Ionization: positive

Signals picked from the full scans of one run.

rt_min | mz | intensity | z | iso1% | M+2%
13.19 | 154.967 | 1.8e1 | - | - | -
13.21 | 165.982 | 1.8e1 | - | - | -
13.21 | 284.911 | 1.3e1 | - | - | -
13.22 | 488.172 | 2.1e1 | - | - | -
13.22 | 112.516 | 1.8e1 | - | - | -
13.23 | 140.996 | 3.7e1 | - | - | -
13.24 | 493.164 | 4.2e1 | - | - | -
13.24 | 492.168 | 2.3e1 | - | - | -
13.24 | 473.184 | 1.3e1 | - | - | -
13.25 | 128.955 | 1.8e1 | - | - | -
13.25 | 409.089 | 1.2e1 | - | - | -
13.27 | 158.966 | 3.3e1 | - | - | -
13.27 | 870.498 | 1.7e1 | - | - | -
13.27 | 488.164 | 1.6e1 | - | - | -
13.27 | 545.376 | 1.5e1 | - | - | -
13.28 | 491.168 | 6.7e1 | - | - | -
13.28 | 184.986 | 5.8e1 | - | - | -
13.28 | 182.960 | 3.4e1 | - | - | -
13.28 | 113.014 | 3.1e1 | - | - | -
13.28 | 145.954 | 1.7e1 | - | - | -
13.28 | 139.989 | 7.0e1 | - | - | -
13.31 | 284.907 | 1.3e1 | - | - | -
13.32 | 223.985 | 2.0e1 | - | - | -
13.32 | 117.963 | 1.7e1 | - | - | -
13.32 | 100.013 | 1.7e1 | - | - | -
13.33 | 435.242 | 5.4e1 | - | - | -
13.33 | 112.520 | 2.9e1 | - | - | -
13.33 | 489.158 | 1.8e1 | - | - | -
13.34 | 182.965 | 3.7e1 | - | - | -
13.34 | 186.974 | 3.4e1 | - | - | -
13.34 | 487.359 | 2.7e1 | - | - | -
13.34 | 338.273 | 4.5e1 | - | - | -
13.34 | 145.959 | 2.2e1 | - | - | -
13.35 | 223.989 | 2.2e1 | - | - | -
13.36 | 110.017 | 2.9e1 | - | - | -
13.36 | 243.886 | 2.6e1 | - | - | -
13.36 | 142.990 | 1.7e1 | - | - | -
13.37 | 141.982 | 4.1e1 | - | - | -
13.38 | 113.012 | 2.4e1 | - | - | -
13.40 | 482.401 | 2.2e1 | - | - | -
13.40 | 354.266 | 2.1e1 | - | - | -
13.41 | 335.264 | 2.0e1 | - | - | -
13.42 | 243.887 | 2.3e1 | - | - | -
13.42 | 155.001 | 1.5e1 | - | - | -
13.42 | 526.420 | 1.3e1 | - | - | -
13.43 | 140.994 | 3.1e1 | - | - | -
13.43 | 449.241 | 1.2e1 | - | - | -
13.44 | 141.958 | 1.7e1 | - | - | -
13.45 | 141.981 | 3.7e1 | - | - | -
13.45 | 418.237 | 1.4e1 | - | - | -
13.45 | 184.982 | 4.9e1 | - | - | -
13.45 | 113.016 | 2.9e1 | - | - | -
13.45 | 140.999 | 2.4e1 | - | - | -
13.46 | 336.328 | 5.6e1 | - | - | -
13.47 | 492.274 | 2.7e1 | - | - | -
13.48 | 474.274 | 2.1e1 | - | - | -
13.49 | 992.549 | 2.8e1 | - | - | -
13.49 | 269.091 | 2.1e1 | - | - | -
13.49 | 101.073 | 1.8e1 | - | - | -
13.49 | 971.445 | 1.4e1 | - | - | -
13.49 | 299.977 | 1.3e1 | - | - | -
13.50 | 473.261 | 5.5e1 | - | - | -
13.50 | 509.285 | 4.7e1 | - | - | -
13.50 | 641.122 | 1.6e1 | - | - | -
13.50 | 578.192 | 7.1e1 | - | - | -
13.50 | 917.508 | 6.7e1 | - | - | -
13.50 | 536.179 | 5.8e1 | - | - | -
13.50 | 1019.439 | 5.8e1 | - | - | -
13.50 | 1024.446 | 4.0e1 | 1 | 54 | -
13.50 | 158.966 | 1.8e1 | - | - | -
13.50 | 289.615 | 1.7e1 | - | - | -
13.50 | 715.204 | 1.5e1 | - | - | -
13.50 | 509.716 | 1.3e1 | - | - | -
13.51 | 304.977 | 6.4e1 | - | - | -
13.51 | 991.536 | 4.5e1 | - | - | -
13.51 | 510.233 | 4.3e1 | - | - | -
13.51 | 1018.432 | 3.4e1 | - | - | -
13.51 | 512.728 | 3.3e1 | - | - | -
13.51 | 539.686 | 2.6e1 | - | - | -
13.51 | 271.593 | 2.2e1 | - | - | -
13.51 | 540.689 | 2.1e1 | - | - | -
13.51 | 1501.748 | 1.6e1 | - | - | -
13.51 | 1559.640 | 1.4e1 | - | - | -
13.52 | 270.600 | 4.2e1 | - | - | -
13.52 | 542.178 | 3.8e1 | - | - | -
13.52 | 514.308 | 3.7e1 | - | - | -
13.52 | 338.278 | 3.4e1 | - | - | -
13.52 | 709.199 | 3.1e1 | - | - | -
13.52 | 780.814 | 2.9e1 | 2 | 141 | -
13.52 | 521.225 | 2.9e1 | - | - | -
13.52 | 989.532 | 2.4e1 | - | - | -
13.52 | 526.427 | 1.4e1 | - | - | -
13.52 | 778.818 | 1.3e1 | - | - | -
13.53 | 578.184 | 7.1e1 | - | - | -
13.53 | 893.479 | 6.5e1 | - | - | -
13.53 | 271.097 | 6.5e1 | - | - | -
13.53 | 511.731 | 6.2e1 | - | - | -
13.53 | 1503.716 | 6.0e1 | 1 | 76 | 59
13.53 | 988.510 | 4.4e1 | - | - | -
13.53 | 538.184 | 4.2e1 | - | - | -
13.53 | 780.326 | 3.3e1 | - | - | -
13.53 | 580.209 | 2.7e1 | - | - | -
13.53 | 531.388 | 1.8e1 | - | - | -
13.53 | 263.242 | 1.6e1 | - | - | -
13.54 | 1023.448 | 7.1e1 | - | - | -
13.54 | 300.975 | 4.8e1 | - | - | -
13.54 | 182.968 | 2.6e1 | - | - | -
13.54 | 532.339 | 2.3e1 | - | - | -
13.54 | 145.955 | 1.5e1 | - | - | -
13.54 | 1122.350 | 1.4e1 | - | - | -
13.55 | 506.254 | 7.3e1 | - | - | -
13.55 | 291.607 | 5.1e1 | - | - | -
13.55 | 467.257 | 3.7e1 | - | - | -
13.55 | 487.358 | 2.1e1 | - | - | -
13.55 | 781.796 | 1.9e1 | - | - | -
13.55 | 687.120 | 1.5e1 | - | - | -
13.55 | 640.121 | 1.5e1 | - | - | -
13.55 | 491.151 | 1.3e1 | - | - | -
13.55 | 464.696 | 1.2e1 | - | - | -
13.56 | 270.596 | 3.7e1 | - | - | -
13.56 | 141.985 | 2.8e1 | - | - | -
13.56 | 1121.375 | 1.8e1 | - | - | -
13.57 | 101.071 | 1.8e1 | - | - | -
13.58 | 336.323 | 5.4e1 | - | - | -
13.58 | 241.883 | 1.8e1 | - | - | -
13.59 | 888.521 | 2.8e1 | 1 | 61 | -
13.59 | 223.986 | 2.0e1 | - | - | -
13.59 | 633.421 | 2.0e1 | - | - | -
13.60 | 599.421 | 1.7e1 | - | - | -
13.60 | 705.334 | 1.2e1 | - | - | -
13.61 | 443.327 | 2.9e1 | - | - | -
13.61 | 487.368 | 1.8e1 | - | - | -
13.61 | 540.695 | 1.7e1 | - | - | -
13.61 | 438.382 | 1.4e1 | - | - | -
13.61 | 111.520 | 4.5e1 | - | - | -
13.63 | 154.967 | 1.7e1 | - | - | -
13.64 | 300.967 | 3.0e1 | - | - | -
13.64 | 536.175 | 2.4e1 | - | - | -
13.65 | 158.961 | 2.4e1 | - | - | -
13.67 | 263.235 | 2.7e1 | - | - | -
13.67 | 435.254 | 2.3e1 | - | - | -
13.67 | 491.176 | 2.2e1 | - | - | -
13.68 | 112.519 | 3.4e1 | - | - | -
13.68 | 142.989 | 1.6e1 | - | - | -
13.69 | 113.015 | 3.6e1 | - | - | -
13.69 | 917.499 | 1.2e1 | - | - | -
13.70 | 165.990 | 2.0e1 | - | - | -
13.71 | 110.018 | 2.4e1 | - | - | -
13.71 | 156.987 | 1.6e1 | - | - | -
13.71 | 101.507 | 1.4e1 | - | - | -
13.72 | 241.884 | 2.3e1 | - | - | -
13.73 | 243.890 | 3.3e1 | - | - | -
13.73 | 113.966 | 2.2e1 | - | - | -
13.73 | 245.885 | 1.4e1 | - | - | -
13.73 | 144.980 | 1.3e1 | - | - | -
13.74 | 113.017 | 2.8e1 | - | - | -
13.74 | 335.130 | 2.3e1 | - | - | -
13.75 | 277.217 | 6.8e1 | - | - | -
13.75 | 141.958 | 2.7e1 | - | - | -
13.75 | 144.985 | 1.7e1 | - | - | -
13.76 | 377.320 | 1.6e1 | - | - | -
13.76 | 835.594 | 1.3e1 | - | - | -
13.77 | 115.966 | 3.3e1 | - | - | -
13.78 | 607.251 | 4.4e1 | - | - | -
13.78 | 145.956 | 2.6e1 | - | - | -
13.78 | 319.302 | 2.5e1 | - | - | -
13.80 | 512.412 | 3.0e1 | - | - | -
13.80 | 223.988 | 2.7e1 | - | - | -
13.80 | 747.414 | 2.2e1 | - | - | -
13.80 | 158.962 | 2.0e1 | - | - | -
13.81 | 335.262 | 1.3e1 | - | - | -
13.82 | 141.984 | 4.7e1 | - | - | -
13.82 | 617.401 | 1.6e1 | - | - | -
13.83 | 489.355 | 1.7e1 | - | - | -
13.83 | 473.337 | 2.5e1 | - | - | -
13.83 | 496.411 | 2.3e1 | - | - | -
13.83 | 469.390 | 1.6e1 | - | - | -
13.83 | 100.960 | 1.3e1 | - | - | -
13.84 | 337.276 | 5.9e1 | - | - | -
13.86 | 280.261 | 3.6e1 | - | - | -
13.86 | 429.313 | 3.2e1 | - | - | -
13.86 | 186.976 | 3.1e1 | - | - | -
13.86 | 336.319 | 3.1e1 | - | - | -
13.86 | 100.012 | 2.2e1 | - | - | -
13.86 | 418.248 | 1.6e1 | - | - | -
13.87 | 263.235 | 3.5e1 | - | - | -
13.87 | 284.910 | 1.6e1 | - | - | -
13.88 | 452.398 | 2.8e1 | - | - | -
13.88 | 245.882 | 2.3e1 | - | - | -
13.88 | 101.071 | 2.1e1 | - | - | -
13.89 | 113.962 | 1.6e1 | - | - | -
13.89 | 443.337 | 1.5e1 | - | - | -
13.89 | 424.362 | 1.5e1 | - | - | -
13.89 | 563.380 | 1.4e1 | - | - | -
13.89 | 408.366 | 3.4e1 | - | - | -
13.89 | 363.309 | 2.1e1 | - | - | -
13.90 | 138.973 | 1.4e1 | - | - | -
13.92 | 143.961 | 5.3e1 | - | - | -
13.92 | 145.960 | 2.6e1 | - | - | -
13.93 | 245.876 | 1.8e1 | - | - | -
13.94 | 144.987 | 1.4e1 | - | - | -
13.95 | 182.966 | 4.5e1 | - | - | -
13.96 | 140.996 | 4.7e1 | - | - | -
13.97 | 435.261 | 1.4e1 | - | - | -
13.99 | 313.897 | 1.5e1 | - | - | -
13.99 | 244.885 | 1.2e1 | - | - | -
14.00 | 101.069 | 1.5e1 | - | - | -
14.01 | 184.986 | 6.7e1 | - | - | -
14.01 | 599.410 | 4.9e1 | - | - | -
14.01 | 141.981 | 4.8e1 | - | - | -
14.01 | 435.254 | 2.2e1 | - | - | -
14.01 | 145.958 | 2.2e1 | - | - | -
14.01 | 634.404 | 1.6e1 | - | - | -
14.02 | 383.265 | 1.9e1 | - | - | -
14.02 | 618.425 | 1.7e1 | - | - | -
14.03 | 617.402 | 2.8e1 | - | - | -
14.03 | 241.886 | 2.6e1 | - | - | -
14.03 | 165.989 | 1.8e1 | - | - | -
14.03 | 570.454 | 1.5e1 | - | - | -
14.06 | 186.983 | 3.6e1 | - | - | -
14.06 | 223.991 | 2.9e1 | - | - | -
14.07 | 110.017 | 2.9e1 | - | - | -
14.07 | 241.881 | 2.3e1 | - | - | -
14.07 | 101.069 | 2.2e1 | - | - | -
14.07 | 795.545 | 1.4e1 | - | - | -
14.08 | 100.508 | 7.1e1 | - | - | -
14.08 | 182.962 | 4.4e1 | - | - | -
14.08 | 115.966 | 3.4e1 | - | - | -
14.09 | 417.240 | 4.2e1 | - | - | -
14.09 | 113.965 | 2.8e1 | - | - | -
14.10 | 355.283 | 5.7e1 | - | - | -
14.10 | 112.518 | 4.5e1 | - | - | -
14.10 | 526.448 | 1.8e1 | - | - | -
14.10 | 614.467 | 1.4e1 | - | - | -
14.10 | 156.991 | 1.4e1 | - | - | -
14.11 | 140.996 | 4.2e1 | - | - | -
14.11 | 243.886 | 5.1e1 | - | - | -
14.11 | 113.015 | 3.8e1 | - | - | -
14.11 | 223.989 | 2.8e1 | - | - | -
14.11 | 751.504 | 1.7e1 | - | - | -
14.11 | 138.976 | 1.5e1 | - | - | -
14.12 | 245.226 | 4.0e1 | - | - | -
14.12 | 101.508 | 1.3e1 | - | - | -
14.15 | 100.011 | 2.0e1 | - | - | -
14.15 | 466.419 | 1.2e1 | - | - | -
14.16 | 354.332 | 1.4e1 | - | - | -
14.16 | 245.882 | 1.4e1 | - | - | -
14.16 | 115.962 | 2.4e1 | - | - | -
14.16 | 397.371 | 2.4e1 | - | - | -
14.17 | 284.910 | 2.3e1 | - | - | -
14.17 | 702.534 | 1.7e1 | - | - | -
14.18 | 332.150 | 5.1e1 | - | - | -
14.18 | 309.101 | 3.7e1 | - | - | -
14.18 | 243.214 | 3.1e1 | - | - | -
14.18 | 235.167 | 3.0e1 | - | - | -
14.18 | 195.133 | 2.4e1 | - | - | -
14.18 | 947.515 | 1.6e1 | - | - | -
14.19 | 339.150 | 3.5e1 | - | - | -
14.19 | 617.412 | 3.4e1 | - | - | -
14.19 | 123.119 | 2.8e1 | - | - | -
14.19 | 101.071 | 2.7e1 | - | - | -
14.20 | 109.099 | 2.4e1 | - | - | -
14.21 | 182.960 | 4.4e1 | - | - | -
14.21 | 113.967 | 2.0e1 | - | - | -
14.21 | 618.423 | 2.1e1 | - | - | -
14.24 | 765.396 | 2.9e1 | - | - | -
14.24 | 383.188 | 2.8e1 | - | - | -
14.24 | 386.187 | 2.1e1 | - | - | -
14.25 | 693.449 | 6.2e1 | - | - | -
14.25 | 740.910 | 4.9e1 | - | - | -
14.25 | 764.380 | 2.8e1 | - | - | -
14.25 | 253.182 | 2.0e1 | - | - | -
14.25 | 331.280 | 1.2e1 | - | - | -
14.26 | 813.383 | 6.6e1 | 1 | 48 | 54
14.26 | 625.328 | 5.2e1 | - | - | -
14.26 | 768.390 | 2.8e1 | - | - | -
14.26 | 245.879 | 2.0e1 | - | - | -
14.26 | 741.935 | 1.3e1 | - | - | -
14.27 | 270.098 | 6.0e1 | - | - | -
14.27 | 667.383 | 3.4e1 | - | - | -
14.27 | 223.991 | 2.8e1 | - | - | -
14.27 | 668.406 | 1.3e1 | - | - | -
14.27 | 269.086 | 1.6e1 | - | - | -
14.28 | 626.325 | 3.1e1 | - | - | -
14.28 | 115.963 | 2.5e1 | - | - | -
14.29 | 165.991 | 1.6e1 | - | - | -
14.29 | 651.392 | 1.4e1 | - | - | -
14.30 | 433.238 | 6.0e1 | - | - | -
14.30 | 626.316 | 3.0e1 | - | - | -
14.30 | 614.481 | 1.8e1 | - | - | -
14.31 | 352.319 | 6.6e1 | - | - | -
14.31 | 184.985 | 5.3e1 | - | - | -
14.31 | 353.273 | 3.1e1 | - | - | -
14.31 | 765.368 | 2.5e1 | - | - | -
14.31 | 639.124 | 2.2e1 | - | - | -
14.31 | 101.073 | 2.1e1 | - | - | -
14.31 | 269.091 | 1.7e1 | - | - | -
14.31 | 695.456 | 1.6e1 | - | - | -
14.31 | 138.977 | 1.4e1 | - | - | -
14.32 | 625.318 | 5.0e1 | 2 | 67 | -
14.32 | 767.376 | 4.6e1 | - | - | -
14.32 | 598.394 | 5.2e1 | - | - | -
14.32 | 355.278 | 5.0e1 | - | - | -
14.32 | 565.395 | 3.6e1 | - | - | -
14.32 | 649.404 | 3.3e1 | - | - | -
14.32 | 1193.708 | 1.7e1 | - | - | -
14.33 | 673.425 | 7.0e1 | - | - | -
14.33 | 337.274 | 6.4e1 | - | - | -
14.33 | 383.261 | 6.3e1 | - | - | -
14.33 | 597.391 | 4.7e1 | - | - | -
14.33 | 140.996 | 4.2e1 | - | - | -
14.33 | 245.227 | 3.3e1 | - | - | -
14.33 | 395.254 | 1.6e1 | - | - | -
14.33 | 508.356 | 1.3e1 | - | - | -
14.34 | 383.253 | 5.9e1 | - | - | -
14.34 | 317.210 | 3.8e1 | - | - | -
14.34 | 142.995 | 1.5e1 | - | - | -
14.35 | 632.396 | 2.3e1 | - | - | -
14.35 | 587.415 | 1.9e1 | - | - | -
14.36 | 270.598 | 3.4e1 | - | - | -
14.37 | 184.986 | 6.1e1 | - | - | -
14.37 | 143.959 | 5.1e1 | - | - | -
14.37 | 484.269 | 3.2e1 | - | - | -
14.38 | 613.207 | 2.6e1 | 1 | 58 | -
14.38 | 1020.437 | 1.2e1 | - | - | -
14.38 | 578.184 | 3.6e1 | - | - | -
14.38 | 511.734 | 3.2e1 | - | - | -
14.38 | 241.883 | 2.1e1 | - | - | -
14.38 | 528.317 | 1.7e1 | - | - | -
14.38 | 607.172 | 1.4e1 | - | - | -
14.39 | 449.248 | 4.3e1 | - | - | -
14.40 | 186.978 | 3.2e1 | - | - | -
14.41 | 578.194 | 4.3e1 | - | - | -
14.41 | 967.553 | 3.5e1 | - | - | -
14.42 | 1025.438 | 1.8e1 | - | - | -
14.43 | 948.514 | 2.7e1 | - | - | -
14.43 | 110.018 | 2.2e1 | - | - | -
14.43 | 245.880 | 1.6e1 | - | - | -
14.43 | 165.991 | 1.5e1 | - | - | -
14.43 | 158.963 | 1.4e1 | - | - | -
14.44 | 685.121 | 3.6e1 | - | - | -
14.44 | 1018.460 | 2.1e1 | - | - | -
14.44 | 501.217 | 2.0e1 | - | - | -
14.44 | 510.724 | 1.5e1 | - | - | -
14.45 | 639.118 | 4.6e1 | 1 | 42 | -
14.45 | 988.510 | 3.8e1 | - | - | -
14.45 | 512.725 | 2.9e1 | - | - | -
14.45 | 514.306 | 2.8e1 | - | - | -
14.45 | 1503.721 | 2.8e1 | 1 | 99 | -
14.45 | 1019.462 | 2.6e1 | - | - | -
14.46 | 467.265 | 7.1e1 | - | - | -
14.46 | 1023.449 | 6.5e1 | - | - | -
14.46 | 538.185 | 4.2e1 | - | - | -
14.46 | 779.797 | 1.5e1 | - | - | -
14.46 | 702.517 | 1.4e1 | - | - | -
14.47 | 270.600 | 6.4e1 | - | - | -
14.47 | 578.188 | 6.3e1 | - | - | -
14.47 | 503.223 | 4.7e1 | - | - | -
14.47 | 1019.445 | 4.4e1 | - | - | -
14.47 | 539.678 | 2.9e1 | - | - | -
14.47 | 599.410 | 2.3e1 | - | - | -
14.47 | 399.299 | 2.0e1 | - | - | -
14.47 | 687.130 | 2.0e1 | - | - | -
14.47 | 567.137 | 1.4e1 | - | - | -
14.47 | 1026.432 | 1.4e1 | - | - | -
14.47 | 529.340 | 1.2e1 | - | - | -
14.48 | 521.227 | 3.2e1 | - | - | -
14.48 | 1018.430 | 1.8e1 | - | - | -
14.48 | 142.995 | 1.5e1 | - | - | -
14.49 | 512.224 | 6.9e1 | - | - | -
14.49 | 433.229 | 3.3e1 | - | - | -
14.49 | 781.319 | 3.2e1 | - | - | -
14.49 | 543.183 | 3.2e1 | 1 | 31 | -
14.49 | 528.324 | 2.7e1 | - | - | -
14.49 | 223.991 | 2.0e1 | - | - | -
14.49 | 485.278 | 1.6e1 | - | - | -
14.49 | 947.518 | 7.0e1 | - | - | -
14.49 | 1022.448 | 5.4e1 | - | - | -
14.49 | 269.094 | 4.2e1 | - | - | -
14.49 | 504.204 | 1.7e1 | - | - | -
14.50 | 968.550 | 3.0e1 | - | - | -
14.50 | 378.361 | 2.0e1 | - | - | -
14.50 | 686.117 | 1.9e1 | - | - | -
14.50 | 450.249 | 1.8e1 | - | - | -
14.51 | 352.318 | 6.1e1 | - | - | -
14.51 | 578.191 | 5.6e1 | - | - | -
14.51 | 141.979 | 4.3e1 | - | - | -
14.51 | 291.607 | 3.4e1 | - | - | -
14.51 | 291.113 | 2.4e1 | - | - | -
14.51 | 443.330 | 1.7e1 | - | - | -
14.51 | 494.222 | 1.6e1 | - | - | -
14.52 | 536.184 | 3.8e1 | - | - | -
14.53 | 302.974 | 5.7e1 | - | - | -
14.53 | 538.181 | 4.1e1 | 2 | 45 | -
14.53 | 1503.689 | 1.8e1 | - | - | -
14.53 | 142.989 | 1.6e1 | - | - | -
14.54 | 1024.467 | 2.6e1 | - | - | -
14.54 | 641.107 | 2.6e1 | - | - | -
14.54 | 687.101 | 2.2e1 | - | - | -
14.54 | 514.300 | 2.0e1 | - | - | -
